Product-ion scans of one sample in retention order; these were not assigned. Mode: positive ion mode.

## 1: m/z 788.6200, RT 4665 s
184.002=100, 603.590=28, 770.890=13
184.928=5, 730.781=4

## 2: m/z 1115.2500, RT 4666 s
1097.160=100, 1098.152=58, 1055.581=49
996.261=33, 1072.252=26, 1057.641=22
1048.163=22, 969.075=20, 733.936=20
1037.447=19, 963.324=18, 781.763=18
441.852=17, 987.328=17

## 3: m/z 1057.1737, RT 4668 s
1057.185=100, 1039.199=41, 1040.256=30
997.086=19, 997.938=15, 1014.027=8
999.636=8, 903.852=8, 1025.296=8
688.849=8, 927.859=7, 783.661=7
987.301=7, 938.685=6

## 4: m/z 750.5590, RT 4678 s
707.601=100, 595.773=39, 596.835=38
732.606=26, 390.408=20, 626.768=12
594.812=8, 733.660=7, 652.607=7
690.280=6, 412.407=6, 609.740=4
364.180=4, 361.444=4

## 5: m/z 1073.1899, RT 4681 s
1055.152=100, 1056.275=97, 1013.321=55
1037.422=37, 1014.275=34, 891.062=29
890.145=23, 961.617=20, 1028.312=19
1061.756=15, 1027.393=15, 788.987=15
999.457=15, 984.894=15

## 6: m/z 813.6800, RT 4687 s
184.022=100, 795.752=36, 754.755=9
755.740=6, 726.564=6, 753.635=4
207.956=4, 728.709=4

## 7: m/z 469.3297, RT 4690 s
451.408=100, 409.236=50, 452.348=42
411.142=21, 410.142=20, 329.198=19
427.252=13, 450.676=13, 424.945=13
385.366=12, 426.091=10, 433.371=9
213.055=9, 367.182=9

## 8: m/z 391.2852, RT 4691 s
279.090=100, 148.968=78, 113.071=29
261.223=13, 166.994=13, 373.275=8

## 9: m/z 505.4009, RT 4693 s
487.457=100, 445.209=51, 446.198=21
364.323=21, 447.367=20, 488.460=19
283.109=19, 417.166=18, 461.303=15
459.537=11, 281.236=11, 463.506=9
420.098=9, 496.364=9

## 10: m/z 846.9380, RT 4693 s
846.938=100, 184.073=84, 356.389=23
185.077=9, 186.078=3

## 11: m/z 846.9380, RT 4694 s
356.428=100, 828.976=8, 575.572=7
829.977=7, 338.408=4

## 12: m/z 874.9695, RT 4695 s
300.343=100, 575.640=61, 857.923=33
603.597=32, 857.007=20, 577.744=14
601.726=14, 789.805=5, 549.625=4

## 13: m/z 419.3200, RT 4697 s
360.839=100, 149.023=19, 117.070=18
378.851=4

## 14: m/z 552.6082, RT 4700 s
534.711=100, 535.708=49, 296.357=40
496.391=13

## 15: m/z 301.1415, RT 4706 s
301.145=100, 283.111=29, 241.170=10
243.065=6, 284.266=6, 259.194=3
257.095=3, 170.849=3, 256.244=2
258.092=2, 199.081=2, 265.216=2
229.151=2, 245.172=2

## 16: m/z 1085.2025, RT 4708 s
1067.161=100, 1068.178=74, 1025.150=35
1026.021=21, 1041.151=17, 1027.083=16
761.892=16, 1057.519=13, 844.115=13
960.767=13, 983.269=13, 817.157=12
902.891=12, 845.169=12

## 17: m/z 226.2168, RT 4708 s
167.181=100, 166.114=47, 208.169=31
100.013=16, 209.155=15, 150.134=12
141.101=11, 184.210=11, 123.165=5

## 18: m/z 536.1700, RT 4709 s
299.062=100, 476.871=68, 415.037=54
281.051=49, 149.045=39, 417.857=31
167.056=15, 359.029=14, 344.977=11
320.920=11, 503.107=9, 223.064=8
221.084=8, 451.863=8

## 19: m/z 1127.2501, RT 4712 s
1110.238=100, 1109.298=69, 1066.997=53
1052.010=34, 1068.064=29, 937.230=27
825.953=27, 906.969=24, 817.843=22
1054.393=21, 459.432=20, 1038.245=19
1040.272=19, 889.580=17

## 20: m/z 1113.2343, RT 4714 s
1113.243=100, 1095.976=23, 1077.441=16
1094.998=15, 980.373=11, 917.034=9
1055.107=8, 1012.909=8, 1053.413=7
860.666=7, 847.457=6, 941.153=6
1071.041=6, 780.643=6

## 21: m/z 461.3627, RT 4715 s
289.058=100, 303.053=85, 443.432=63
141.042=55, 155.071=49, 307.176=42
321.304=33, 401.231=28, 99.072=23
444.246=20, 403.157=15, 148.993=13
376.128=7, 255.169=7

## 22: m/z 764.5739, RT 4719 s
746.844=100, 704.572=55, 721.483=49
729.786=45, 679.471=35, 579.851=29
747.766=28, 623.595=24, 640.750=20
605.821=20, 625.708=19, 705.585=18
706.625=17, 610.841=17

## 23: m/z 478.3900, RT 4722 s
419.853=100, 322.915=33, 360.839=30
418.857=13, 304.904=11, 437.864=5
263.901=4

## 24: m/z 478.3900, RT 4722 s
460.389=100, 461.398=66, 419.167=48
420.156=36, 418.225=27, 337.278=20
436.320=15, 434.121=12, 360.964=12
443.314=12, 437.142=10, 335.199=9
391.204=8, 421.351=8

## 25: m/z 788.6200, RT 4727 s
184.050=100, 603.617=29, 770.859=9
771.639=6, 185.084=5

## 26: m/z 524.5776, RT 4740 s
506.557=100, 507.496=88, 464.333=21
465.316=18, 296.323=17, 268.299=15
515.972=11, 488.395=8, 466.483=7
297.325=7, 467.313=6

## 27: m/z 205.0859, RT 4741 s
177.796=100, 160.046=74, 177.097=73
161.195=69, 198.882=67, 134.127=63

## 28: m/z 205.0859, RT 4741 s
149.004=100, 163.121=76, 188.242=68
187.102=55, 159.101=43, 121.089=39
144.170=29, 164.003=26, 135.175=25
145.128=22, 186.239=19, 159.979=19
173.128=12, 161.212=9

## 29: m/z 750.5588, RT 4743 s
707.694=100, 390.283=27, 732.689=24
626.721=15, 652.736=10, 412.436=8
387.010=6, 609.685=5, 386.360=5
733.647=5, 361.395=5, 706.304=5
690.691=5, 587.660=5

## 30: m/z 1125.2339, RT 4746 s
1108.240=100, 1107.288=63, 1111.313=50
1024.221=39, 1037.001=34, 1064.945=30
1082.886=30, 1109.347=28, 1002.401=26
1011.195=24, 997.036=23, 824.611=22
1067.219=22, 610.324=21

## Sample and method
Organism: Homo sapiens
MS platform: LTQ Orbitrap Velos
Study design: Lipidomics of primary human airway epithelial cells infected with recombinant icMERS-CoV or mock-treated, sampled over a 0 to 48 h time course. The design compares infected with time-matched mock cells to define the host lipid response.
Run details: material: primary human airway epithelial cells; method: lipidomics, positive mode, LC-MS/MS, LTQ Orbitrap Velos; treatment: icMERS-CoV infection; time: 48 h; extract: MPLEx chloroform/methanol, lipid phase
Study: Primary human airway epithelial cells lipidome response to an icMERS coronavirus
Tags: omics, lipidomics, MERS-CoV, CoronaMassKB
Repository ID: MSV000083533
